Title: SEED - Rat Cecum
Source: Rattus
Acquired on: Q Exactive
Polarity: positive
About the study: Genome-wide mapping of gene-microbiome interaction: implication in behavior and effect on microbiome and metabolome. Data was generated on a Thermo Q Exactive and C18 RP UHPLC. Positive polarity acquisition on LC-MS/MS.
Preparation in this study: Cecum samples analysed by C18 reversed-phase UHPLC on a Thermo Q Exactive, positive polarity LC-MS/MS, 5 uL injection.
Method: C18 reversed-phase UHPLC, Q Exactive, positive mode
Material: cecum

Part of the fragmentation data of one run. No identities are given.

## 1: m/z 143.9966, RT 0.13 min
78.9971 (23) / 84.9597 (1000) / 97.0074 (131) / 102.9700 (165) / 120.0233 (406) / 120.9807 (21) / 121.9660 (68) / 122.0190 (550)

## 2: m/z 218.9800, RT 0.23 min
84.0808 (9) / 84.9597 (36) / 102.9701 (6) / 134.9987 (27) / 153.0087 (9) / 162.9935 (28) / 172.9778 (26) / 182.9614 (9) / 190.9884 (187) / 191.9893 (27) / 200.9727 (194) / 201.9738 (35) / 218.9834 (1000)

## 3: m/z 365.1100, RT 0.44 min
70.0655 (805) / 84.0810 (1000) / 116.0704 (449) / 130.0862 (742) / 359.4276 (453)

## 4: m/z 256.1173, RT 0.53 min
55.0547 (99) / 84.0810 (100) / 85.0649 (47) / 101.0597 (117) / 126.0551 (132) / 138.0545 (169) / 140.0692 (51) / 155.0805 (41) / 156.0653 (160) / 192.1017 (107) / 197.1283 (91) / 198.1125 (136) / 210.1119 (178) / 256.1160 (1000)

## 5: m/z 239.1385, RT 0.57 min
54.0346 (54) / 58.0656 (109) / 72.0815 (76) / 84.0813 (317) / 101.0598 (169) / 102.0917 (95) / 122.0606 (73) / 130.1134 (73) / 139.0867 (268) / 175.1231 (118) / 176.0710 (140) / 222.1111 (91) / 239.1372 (1000)

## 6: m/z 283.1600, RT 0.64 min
55.0546 (654) / 59.0636 (483) / 59.9082 (500) / 63.0614 (485) / 65.0484 (483) / 84.0807 (1000) / 101.0593 (718) / 183.1131 (932) / 221.9706 (645) / 277.9151 (566)

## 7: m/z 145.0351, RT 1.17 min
84.9597 (131) / 97.0073 (73) / 104.0087 (34) / 121.9655 (75) / 122.0191 (1000)

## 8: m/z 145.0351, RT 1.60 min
84.9598 (176) / 97.0075 (79) / 104.0088 (30) / 121.9662 (82) / 122.0191 (1000)

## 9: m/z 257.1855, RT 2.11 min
130.9610 (47) / 140.0675 (531) / 161.8284 (50) / 195.8693 (59) / 257.1851 (1000)

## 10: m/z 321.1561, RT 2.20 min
51.0568 (43) / 107.1108 (47) / 172.1357 (48) / 203.0923 (338) / 221.1039 (106) / 258.9892 (51) / 321.1541 (1000)

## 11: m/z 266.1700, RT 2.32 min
176.1432 (109) / 204.1379 (1000) / 222.1484 (69)

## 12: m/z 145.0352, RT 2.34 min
62.9295 (25) / 84.9597 (106) / 97.0075 (63) / 104.0088 (39) / 121.9660 (167) / 122.0191 (1000)

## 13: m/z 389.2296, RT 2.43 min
84.0809 (79) / 90.0876 (64) / 122.8795 (80) / 148.0792 (73) / 156.8406 (68) / 190.2349 (78) / 285.0410 (71) / 368.8266 (83) / 389.2300 (1000)

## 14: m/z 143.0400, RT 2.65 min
60.9870 (34) / 78.9972 (52) / 84.9597 (451) / 97.0075 (242) / 102.0129 (103) / 102.9701 (56) / 120.0234 (1000)

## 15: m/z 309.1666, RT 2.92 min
128.9742 (27) / 178.1228 (24) / 216.1053 (26) / 237.7900 (30) / 309.1651 (1000)

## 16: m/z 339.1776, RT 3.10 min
84.0809 (65) / 86.0965 (82) / 208.0602 (520) / 339.1786 (1000)

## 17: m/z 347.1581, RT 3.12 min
64.0655 (34) / 88.0033 (36) / 102.0549 (43) / 148.0732 (57) / 178.1180 (46) / 204.0637 (248) / 347.1574 (1000)

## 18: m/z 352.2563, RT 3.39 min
81.0699 (302) / 105.0700 (263) / 107.0854 (385) / 119.0854 (245) / 121.1011 (650) / 123.1172 (254) / 133.1001 (294) / 135.1166 (295) / 147.1167 (420) / 173.1321 (319) / 253.1935 (675) / 297.2203 (248) / 315.2289 (343) / 352.2533 (1000)

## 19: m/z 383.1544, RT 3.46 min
51.9013 (75) / 71.0091 (90) / 142.8279 (101) / 226.0450 (537) / 255.1875 (103) / 303.1315 (115) / 360.9455 (114) / 383.1541 (1000)

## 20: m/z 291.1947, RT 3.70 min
91.0542 (121) / 93.0696 (97) / 109.0646 (170) / 117.0695 (141) / 123.0798 (146) / 131.0849 (137) / 145.1000 (112) / 149.0957 (230) / 157.1023 (105) / 166.0861 (172) / 204.1384 (208) / 242.1498 (131) / 273.1854 (201) / 291.1907 (1000)

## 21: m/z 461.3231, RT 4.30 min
60.0629 (53) / 159.1164 (78) / 170.0603 (90) / 227.8015 (68) / 233.9952 (63) / 255.2110 (272) / 259.2374 (61) / 370.0779 (70) / 425.1093 (72) / 461.3250 (1000)

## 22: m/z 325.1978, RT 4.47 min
52.1602 (21) / 54.1306 (22) / 65.7704 (24) / 98.5473 (27) / 183.3280 (26) / 272.5328 (27) / 302.6600 (101) / 307.2422 (35) / 325.1977 (1000)

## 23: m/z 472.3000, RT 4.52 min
427.2369 (24) / 431.2758 (1000) / 432.2791 (163) / 472.3063 (29)

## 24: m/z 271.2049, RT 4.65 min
53.9112 (89) / 81.0696 (133) / 95.0852 (89) / 97.0374 (94) / 105.0694 (95) / 140.8884 (86) / 143.0862 (111) / 145.1013 (461) / 147.1159 (145) / 157.1007 (207) / 159.1170 (205) / 171.1161 (110) / 253.1948 (184) / 271.2079 (1000)

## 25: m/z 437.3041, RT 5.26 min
107.0854 (395) / 119.0853 (660) / 145.1013 (610) / 159.1167 (505) / 161.1326 (433) / 173.1317 (501) / 185.1320 (1000) / 187.1478 (933) / 189.1271 (376) / 191.1431 (444) / 199.1473 (526) / 201.1627 (485) / 233.1543 (408) / 437.3083 (671)

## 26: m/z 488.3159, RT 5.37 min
75.0264 (654) / 92.0528 (151) / 131.1461 (77) / 153.0638 (79) / 159.1173 (155) / 187.1495 (75) / 411.1967 (376) / 488.3125 (1000)

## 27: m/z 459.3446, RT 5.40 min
51.9298 (49) / 55.0548 (53) / 81.0701 (124) / 84.8793 (60) / 93.0704 (59) / 95.0856 (139) / 109.1012 (102) / 135.1175 (65) / 147.1181 (89) / 149.1327 (78) / 175.1478 (68) / 233.7981 (78) / 323.6671 (64) / 459.3426 (1000)

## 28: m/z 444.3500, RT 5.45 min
81.0699 (381) / 95.0857 (645) / 107.0854 (315) / 109.1011 (421) / 119.0853 (312) / 121.1010 (591) / 133.1010 (339) / 135.1165 (349) / 147.1168 (410) / 163.1475 (313) / 175.1478 (362) / 177.1639 (376) / 189.1637 (359) / 444.3543 (1000)

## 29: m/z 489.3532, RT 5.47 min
63.8961 (21) / 122.1074 (24) / 199.8106 (27) / 366.2176 (29) / 386.1311 (28) / 410.3152 (29) / 433.4697 (29) / 456.7350 (31) / 489.3571 (1000)

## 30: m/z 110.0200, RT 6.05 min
67.0545 (108) / 69.0449 (35) / 72.9373 (35) / 77.9988 (145) / 86.0062 (34) / 87.0039 (1000) / 96.0091 (70)

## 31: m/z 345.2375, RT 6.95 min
60.0448 (16) / 95.0855 (22) / 109.1112 (17) / 182.8113 (15) / 302.7175 (17) / 326.3032 (22) / 327.3074 (29) / 345.2373 (1000)

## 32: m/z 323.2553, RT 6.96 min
51.5734 (49) / 51.6414 (56) / 62.0604 (620) / 76.6142 (69) / 81.0700 (70) / 90.7676 (57) / 109.7046 (78) / 323.2551 (1000)

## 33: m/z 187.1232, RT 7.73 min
50.9743 (32) / 68.0154 (34) / 75.9310 (31) / 88.0216 (256) / 122.9643 (172) / 145.1017 (69) / 187.1229 (1000)

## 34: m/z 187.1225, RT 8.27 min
88.0215 (206) / 97.0238 (20) / 122.9643 (124) / 154.9549 (27) / 176.8223 (24) / 187.1226 (1000)

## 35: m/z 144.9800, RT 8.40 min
62.9294 (172) / 103.9554 (127) / 121.9659 (1000) / 144.9822 (44)

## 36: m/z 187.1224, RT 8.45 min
54.9891 (14) / 86.0196 (16) / 88.0215 (173) / 97.8860 (17) / 122.9642 (121) / 145.9803 (28) / 187.1225 (1000)

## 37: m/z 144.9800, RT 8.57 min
62.9293 (204) / 103.9554 (136) / 121.9659 (1000) / 144.9815 (41)

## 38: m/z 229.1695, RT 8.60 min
146.1030 (37) / 229.1692 (1000)

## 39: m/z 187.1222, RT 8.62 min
77.8705 (14) / 83.0848 (18) / 88.0216 (143) / 122.9644 (107) / 187.1223 (1000)

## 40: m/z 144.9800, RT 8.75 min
62.9294 (175) / 103.9554 (134) / 121.9659 (1000) / 144.9819 (42)

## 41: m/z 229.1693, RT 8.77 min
85.0798 (23) / 229.1693 (1000)

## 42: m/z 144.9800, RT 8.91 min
62.9294 (195) / 103.9555 (137) / 121.9660 (1000) / 144.9821 (37)

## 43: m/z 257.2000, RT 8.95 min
80.9480 (58) / 87.9770 (241) / 165.9191 (55) / 166.9369 (48) / 173.9886 (203) / 174.8514 (56) / 257.2007 (1000)

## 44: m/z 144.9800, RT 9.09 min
62.9294 (171) / 103.9555 (126) / 120.9647 (33) / 121.9660 (1000) / 144.9817 (43)

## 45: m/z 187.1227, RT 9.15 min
56.9177 (7) / 68.0349 (9) / 83.0856 (12) / 88.0215 (67) / 122.9643 (83) / 123.9642 (8) / 139.1440 (8) / 142.9120 (9) / 154.9535 (14) / 187.1225 (1000)

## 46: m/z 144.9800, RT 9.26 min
62.9294 (154) / 103.9554 (123) / 120.9647 (25) / 121.9660 (1000) / 144.9821 (47)

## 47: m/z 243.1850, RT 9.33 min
72.0349 (51) / 89.9909 (42) / 142.0567 (50) / 212.8102 (47) / 232.2460 (50) / 233.7773 (54) / 243.1851 (1000)

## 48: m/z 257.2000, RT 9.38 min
87.9773 (58) / 131.1429 (66) / 173.9872 (70) / 203.9043 (53) / 257.2010 (1000)

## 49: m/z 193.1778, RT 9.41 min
56.0812 (41) / 70.9420 (55) / 74.0881 (49) / 106.0845 (59) / 111.9685 (53) / 111.9843 (58) / 129.9779 (74) / 134.0962 (100) / 135.0439 (353) / 149.0584 (57) / 150.0658 (63) / 175.1223 (73) / 193.1788 (1000)

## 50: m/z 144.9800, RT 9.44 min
62.9294 (180) / 103.9554 (122) / 120.9647 (21) / 121.9660 (1000) / 144.9818 (43)

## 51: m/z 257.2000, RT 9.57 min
54.1952 (40) / 69.8502 (52) / 89.3488 (45) / 98.0158 (43) / 109.3592 (41) / 110.1550 (52) / 157.6696 (53) / 227.6938 (49) / 257.2008 (1000)

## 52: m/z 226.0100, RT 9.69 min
69.0703 (831) / 91.0544 (1000) / 159.8721 (555)

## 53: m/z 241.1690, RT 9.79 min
54.9513 (49) / 143.9503 (65) / 241.1698 (1000)

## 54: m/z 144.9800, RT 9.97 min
62.9294 (219) / 103.9555 (137) / 120.9648 (30) / 121.9660 (1000) / 144.9820 (46)

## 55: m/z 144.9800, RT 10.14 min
62.9294 (208) / 103.9555 (137) / 120.9649 (27) / 121.9660 (1000) / 144.9820 (46)

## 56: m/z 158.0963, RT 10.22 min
93.0967 (29) / 102.0913 (72) / 103.9274 (28) / 117.9596 (124) / 158.0963 (1000)

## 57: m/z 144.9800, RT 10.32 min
62.9294 (188) / 103.9554 (147) / 120.9650 (32) / 121.9660 (1000) / 144.9820 (42)

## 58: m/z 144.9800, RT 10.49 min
62.9294 (193) / 103.9554 (136) / 120.9649 (23) / 121.9660 (1000) / 144.9822 (29)

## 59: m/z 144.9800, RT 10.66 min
62.9294 (184) / 103.9555 (158) / 121.9660 (1000) / 144.9822 (39)

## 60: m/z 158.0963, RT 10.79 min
61.0123 (23) / 90.9766 (191) / 102.0913 (35) / 115.9638 (29) / 117.9594 (64) / 155.0438 (30) / 158.0961 (1000)

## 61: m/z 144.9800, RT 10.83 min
62.9294 (181) / 103.9554 (124) / 121.9660 (1000) / 144.9818 (47)

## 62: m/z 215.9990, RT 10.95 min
52.0011 (81) / 56.0119 (83) / 87.9770 (1000) / 141.9965 (119) / 173.9883 (454)

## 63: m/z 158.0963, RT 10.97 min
90.9765 (455) / 100.1057 (35) / 101.1169 (29) / 102.0914 (78) / 141.1493 (29) / 144.9507 (30) / 158.0961 (1000)

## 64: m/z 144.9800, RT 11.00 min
62.9294 (165) / 103.9552 (122) / 121.9659 (1000) / 144.9820 (39)

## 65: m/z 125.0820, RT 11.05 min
83.0604 (90) / 84.0445 (81) / 84.0556 (38) / 102.9566 (33) / 107.0601 (91) / 116.9718 (109) / 125.0820 (1000)

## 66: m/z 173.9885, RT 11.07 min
95.9309 (912) / 118.9666 (905) / 132.0806 (1000) / 145.0881 (966) / 152.1139 (757)

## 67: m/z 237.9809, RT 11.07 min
79.9570 (73) / 87.9770 (1000) / 131.1444 (75)

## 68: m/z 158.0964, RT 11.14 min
52.9443 (25) / 90.9767 (485) / 102.0916 (49) / 110.9044 (37) / 113.0869 (30) / 117.9597 (55) / 120.8387 (33) / 158.0963 (1000)

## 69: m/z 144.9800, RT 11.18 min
62.9294 (188) / 103.9556 (128) / 121.9660 (1000) / 144.9818 (43)

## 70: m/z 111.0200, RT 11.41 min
69.0448 (838) / 70.0655 (749) / 72.0949 (697) / 83.0604 (710) / 88.0044 (1000)

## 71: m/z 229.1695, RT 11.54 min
164.9303 (52) / 218.9568 (57) / 229.1703 (1000)

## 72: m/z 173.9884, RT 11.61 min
132.0810 (1000)

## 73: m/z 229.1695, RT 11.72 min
56.9911 (30) / 61.0271 (32) / 75.9641 (39) / 126.9304 (39) / 211.1250 (84) / 229.1698 (1000)

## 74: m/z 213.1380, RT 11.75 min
88.0760 (24) / 129.0484 (35) / 131.0271 (30) / 131.9300 (102) / 145.0425 (44) / 149.9406 (133) / 154.9920 (23) / 195.1320 (32) / 213.1400 (1000)
